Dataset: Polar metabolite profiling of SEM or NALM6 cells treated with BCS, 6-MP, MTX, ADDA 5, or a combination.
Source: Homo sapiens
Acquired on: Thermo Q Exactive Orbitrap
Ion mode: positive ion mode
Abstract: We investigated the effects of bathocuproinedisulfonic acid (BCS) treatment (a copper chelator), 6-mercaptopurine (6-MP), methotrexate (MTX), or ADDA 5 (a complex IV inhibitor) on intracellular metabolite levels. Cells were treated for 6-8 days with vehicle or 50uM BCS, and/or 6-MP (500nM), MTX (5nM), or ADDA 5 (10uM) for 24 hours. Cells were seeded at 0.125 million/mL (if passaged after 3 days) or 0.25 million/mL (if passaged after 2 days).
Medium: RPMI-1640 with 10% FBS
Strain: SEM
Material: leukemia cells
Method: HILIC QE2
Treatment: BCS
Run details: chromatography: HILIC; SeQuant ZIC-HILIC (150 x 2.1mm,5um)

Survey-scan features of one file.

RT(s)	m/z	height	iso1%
437	367.059	1.4e5	-
437	298.053	1.4e5	-
437	375.103	1.4e5	-
437	163.112	1.3e5	-
437	135.080	1.3e5	-
440	98.075	2.0e5	-
441	101.035	1.1e6	-
441	114.066	6.9e5	-
443	125.082	9.9e5	8
443	75.076	8.7e5	-
443	209.103	1.6e5	-
444	99.075	1.5e6	-
444	99.079	1.4e6	-
444	99.055	1.3e6	-
444	100.063	1.3e6	-
444	85.040	1.2e6	-
444	76.039	1.2e6	-
444	119.082	1.1e6	-
444	86.079	1.1e6	-
444	111.067	1.0e6	-
444	135.102	7.3e5	-
444	112.051	7.1e5	-
444	115.050	6.8e5	-
444	74.060	6.4e5	-
444	100.087	4.9e5	-
444	99.092	4.7e5	-
444	75.055	4.5e5	-
444	139.074	4.3e5	-
444	107.060	3.5e5	-
444	82.053	3.4e5	-
444	84.056	2.9e5	-
444	194.140	2.6e5	-
444	133.079	1.6e5	-
447	136.076	5.3e5	-
449	113.035	3.6e5	-
449	384.152	3.2e5	-
449	95.024	1.7e5	-
450	156.074	1.5e6	-
450	322.076	1.4e6	-
450	119.049	1.3e6	-
450	227.055	1.2e6	-
450	382.134	1.2e6	-
450	444.150	1.2e6	28
450	212.103	1.1e6	-
450	147.044	1.0e6	-
450	197.045	9.5e5	-
450	169.061	7.8e5	-
450	209.044	5.6e5	-
450	183.029	4.9e5	-
450	344.058	4.1e5	-
450	155.034	3.8e5	-
450	113.023	3.8e5	-
450	379.107	3.6e5	-
450	289.072	2.7e5	-
450	228.050	2.7e5	-
450	185.045	2.5e5	-
450	308.134	2.3e5	-
450	318.118	2.3e5	-
450	428.093	2.1e5	-
450	167.034	2.0e5	-
450	160.097	1.9e5	-
450	168.066	1.7e5	-
453	414.006	1.2e6	-
453	303.082	1.2e6	-
453	188.101	1.1e6	-
453	418.961	6.4e5	-
453	221.113	5.1e5	-
453	144.096	5.0e5	-
453	191.106	5.0e5	-
453	118.065	4.8e5	-
453	129.064	4.6e5	-
453	173.082	4.2e5	-
453	337.031	3.7e5	-
453	760.583	3.5e5	-
453	141.018	3.4e5	-
453	229.155	3.1e5	-
453	390.120	3.1e5	-
453	333.129	3.0e5	-
453	279.071	3.0e5	-
453	381.045	2.9e5	-
453	409.117	2.9e5	-
453	173.045	2.9e5	-
453	433.109	2.6e5	-
453	445.978	2.4e5	-
453	87.044	2.3e5	-
453	377.166	1.9e5	-
453	450.170	1.9e5	-
453	399.250	1.8e5	-
453	91.054	1.6e5	-
453	343.113	1.5e5	-
453	389.119	1.4e5	-
453	181.061	1.4e5	-
453	208.082	1.4e5	-
455	124.082	7.1e5	-
456	97.076	1.6e6	-
456	110.071	1.5e6	-
456	99.079	1.4e6	-
456	73.076	1.1e6	-
456	153.066	1.1e6	-
456	113.071	1.1e6	-
456	102.066	9.9e5	-
456	99.055	9.8e5	-
456	149.082	9.2e5	-
456	155.093	9.0e5	-
456	130.098	8.9e5	-
456	123.079	8.9e5	-
456	184.061	8.1e5	-
456	100.063	8.1e5	-
456	117.066	8.1e5	-
456	142.098	7.9e5	-
456	153.077	7.7e5	-
456	131.082	6.5e5	-
456	114.066	6.3e5	-
456	128.082	6.2e5	-
456	116.082	6.1e5	-
456	139.074	5.7e5	-
456	114.103	5.2e5	-
456	115.087	5.2e5	-
456	99.092	4.8e5	-
456	95.060	3.9e5	-
456	144.113	3.6e5	-
456	100.051	3.6e5	-
456	168.113	3.4e5	-
456	99.068	2.9e5	-
456	82.053	2.9e5	-
456	100.087	2.9e5	-
456	129.066	2.6e5	-
456	157.109	2.2e5	-
456	156.113	2.2e5	-
456	96.056	2.2e5	-
456	103.050	1.9e5	-
456	191.093	1.8e5	-
456	132.077	1.7e5	-
456	182.104	1.6e5	-
458	124.083	7.5e5	-
458	72.068	2.3e5	-
459	125.082	1.1e6	-
459	124.083	5.1e5	-
459	192.124	4.7e5	-
459	135.081	1.5e5	-
460	202.071	1.2e6	-
460	150.076	5.1e5	-
460	132.066	4.4e5	-
460	124.100	4.0e5	-
460	321.129	3.8e5	-
460	75.076	1.9e5	-
460	383.137	1.7e5	-
465	191.103	1.5e6	-
465	430.091	8.5e5	-
465	201.051	7.3e5	-
465	788.615	4.5e5	-
465	126.055	4.5e5	-
465	261.060	4.4e5	-
465	286.055	3.1e5	-
465	160.133	2.9e5	-
465	195.088	2.7e5	-
465	148.097	2.7e5	-
465	460.203	2.7e5	-
465	302.087	2.4e5	-
465	186.087	2.3e5	-
465	233.113	2.1e5	-
465	218.085	1.6e5	-
465	273.108	1.6e5	-
465	130.086	1.5e5	-
465	323.080	1.4e5	-
465	150.066	1.4e5	-
469	102.066	1.5e6	-
469	130.098	1.3e6	-
469	117.066	1.1e6	-
469	154.098	8.6e5	-
469	156.077	8.6e5	-
469	114.066	8.3e5	-
469	115.087	8.3e5	-
469	169.108	7.5e5	-
469	131.082	7.5e5	-
469	116.082	7.4e5	-
469	127.087	6.7e5	-
469	75.055	6.4e5	-
469	114.103	6.2e5	-
469	89.071	6.0e5	-
469	170.092	5.8e5	-
469	129.102	5.2e5	-
469	144.113	5.2e5	-
469	141.077	4.5e5	-
469	86.060	4.1e5	-
469	129.066	3.8e5	-
469	142.061	3.8e5	-
469	147.077	3.5e5	-
469	168.113	3.2e5	-
469	157.108	3.1e5	-
469	117.102	3.1e5	-
469	172.072	2.5e5	-
469	130.061	2.5e5	-
469	155.129	2.5e5	-
469	171.124	2.4e5	-
469	172.108	2.3e5	-
469	156.113	2.2e5	-
469	72.044	2.1e5	-
469	113.107	2.0e5	-
469	133.061	2.0e5	-
469	145.061	1.6e5	-
469	180.113	1.6e5	-
471	88.076	9.7e5	-
471	89.035	7.9e5	-
471	122.081	7.5e5	-
472	225.072	6.2e5	-
472	209.049	2.2e5	-
475	307.066	1.3e6	14
475	318.079	1.0e6	-
475	262.092	8.6e5	-
475	260.076	8.5e5	-
475	289.055	6.5e5	-
475	290.087	6.2e5	-
475	280.136	5.7e5	-
475	287.087	5.5e5	-
475	145.100	5.3e5	-
475	415.080	5.2e5	-
475	296.131	4.7e5	-
475	319.113	4.6e5	-
475	277.089	4.5e5	-
475	242.066	4.4e5	-
475	136.062	4.2e5	-
475	420.332	4.1e5	-
475	174.076	4.1e5	-
475	317.097	3.4e5	-
475	788.615	3.4e5	45
475	760.584	3.2e5	47
475	289.103	3.1e5	-
475	196.061	3.0e5	-
475	329.098	2.9e5	-
475	409.117	2.8e5	-
475	379.087	2.8e5	-
475	329.048	2.7e5	-
475	400.098	2.6e5	-
475	308.097	2.4e5	-
475	299.087	2.2e5	-
475	404.130	2.0e5	-
475	135.081	2.0e5	-
475	231.061	2.0e5	-
475	240.050	1.9e5	-
475	431.094	1.9e5	-
475	316.113	1.8e5	-
475	343.113	1.7e5	-
475	130.159	1.7e5	-
475	255.098	1.6e5	-
475	415.155	1.6e5	-
475	304.102	1.5e5	-
475	390.103	1.5e5	-
475	378.103	1.5e5	-
475	293.106	1.5e5	-
475	275.075	1.4e5	-
475	341.098	1.4e5	-
477	173.056	1.5e6	-
477	222.097	1.5e6	-
477	147.029	1.3e6	-
477	245.076	1.2e6	-
477	304.066	1.1e6	-
477	171.113	1.1e6	-
477	144.066	1.1e6	-
477	236.077	1.0e6	-
477	164.055	9.8e5	-
477	359.108	9.4e5	16
477	220.082	8.9e5	-
477	276.196	7.5e5	22
477	269.099	7.2e5	17
477	162.040	7.2e5	-
477	246.061	6.8e5	-
477	305.098	6.6e5	-
477	252.108	6.3e5	-
477	296.097	6.0e5	-
477	228.196	5.9e5	-
477	142.050	5.5e5	-
477	347.108	5.4e5	-
477	327.103	5.3e5	-
477	264.071	5.3e5	-
477	243.098	4.8e5	-
477	258.060	4.7e5	-
477	276.090	4.5e5	-
477	385.128	4.4e5	-
477	214.032	4.3e5	-
477	403.098	4.3e5	-
477	216.087	4.2e5	-
477	137.071	4.0e5	-
477	146.045	4.0e5	-
477	190.071	4.0e5	-
477	277.103	4.0e5	-
477	239.066	3.8e5	-
477	433.091	3.7e5	-
477	218.066	3.7e5	-
477	171.040	3.6e5	-
477	188.056	3.5e5	-
477	128.034	3.2e5	-
477	144.982	3.0e5	-
477	246.001	3.0e5	-
477	344.059	3.0e5	-
477	236.014	2.9e5	-
477	244.191	2.8e5	-
477	291.118	2.7e5	-
477	146.081	2.7e5	-
477	288.071	2.4e5	-
477	200.056	2.3e5	-
477	194.066	2.1e5	-
477	258.080	2.0e5	-
477	322.113	1.9e5	-
477	144.029	1.9e5	-
477	313.103	1.9e5	-
477	362.086	1.9e5	-
477	143.057	1.9e5	-
477	393.113	1.8e5	-
477	234.077	1.8e5	-
477	110.024	1.7e5	-
477	444.124	1.7e5	-
477	426.124	1.6e5	-
477	143.034	1.6e5	-
477	331.113	1.5e5	-
477	413.064	1.3e5	-
477	376.135	1.3e5	-
478	232.043	7.0e5	-
478	348.092	6.4e5	-
478	209.077	3.8e5	-
478	114.092	3.5e5	-
478	370.074	2.3e5	-
478	176.056	2.0e5	-
478	206.066	1.9e5	-
478	85.028	1.7e5	-
478	170.045	1.6e5	-
478	239.149	1.5e5	-
478	380.119	1.5e5	-
478	204.050	1.4e5	-
478	380.167	1.4e5	-
478	353.043	1.4e5	-
480	168.077	1.1e6	-
480	104.071	1.1e6	-
480	234.097	9.5e5	-
480	148.061	8.7e5	-
480	166.071	8.0e5	-
480	173.092	7.8e5	-
480	259.092	4.7e5	-
480	198.089	3.5e5	-
480	205.082	3.3e5	-
480	244.129	2.6e5	-
480	114.055	2.5e5	-
480	208.082	2.2e5	-
480	210.061	1.9e5	-
480	180.087	1.8e5	-
480	123.041	1.7e5	-
480	159.051	1.7e5	-
480	195.061	1.7e5	-
480	311.108	1.6e5	-
480	128.071	1.5e5	-
480	323.080	1.3e5	-
481	172.061	8.9e5	-
481	286.103	4.1e5	-
481	525.147	3.7e5	-
481	233.085	2.5e5	-
481	330.081	2.3e5	-
481	168.066	2.1e5	-
481	399.103	1.8e5	-
481	195.123	1.7e5	-
481	152.034	1.6e5	-
481	405.113	1.4e5	-
484	351.043	1.2e6	-
484	810.132	4.1e5	-
484	242.114	1.9e5	-
486	247.129	2.3e5	-
487	364.098	4.2e5	-
487	346.088	3.1e5	-
487	257.048	1.4e5	-
489	76.039	1.3e6	-
489	97.076	1.1e6	-
489	99.055	1.1e6	-
489	124.082	7.4e5	-
489	114.066	6.4e5	-
489	113.071	5.9e5	-
489	117.066	5.7e5	-
489	115.050	4.9e5	-
489	158.093	4.0e5	-
489	144.077	3.3e5	-
489	124.094	1.8e5	-
489	194.140	1.8e5	-
489	164.093	1.5e5	-
490	172.067	9.0e5	-
490	89.035	3.1e5	-
490	73.076	2.7e5	-
490	74.024	2.6e5	-
492	306.129	1.5e6	9
492	256.045	1.3e6	-
492	149.027	1.1e6	-
492	220.119	1.6e5	-
492	154.044	1.5e5	-
493	149.035	9.4e5	-
493	230.066	9.3e5	-
493	186.076	8.6e5	-
493	204.064	6.5e5	-
493	140.071	5.7e5	-
493	295.113	5.0e5	-
493	279.118	5.0e5	-
493	377.119	4.9e5	-
493	186.053	3.4e5	-
493	384.092	3.0e5	-
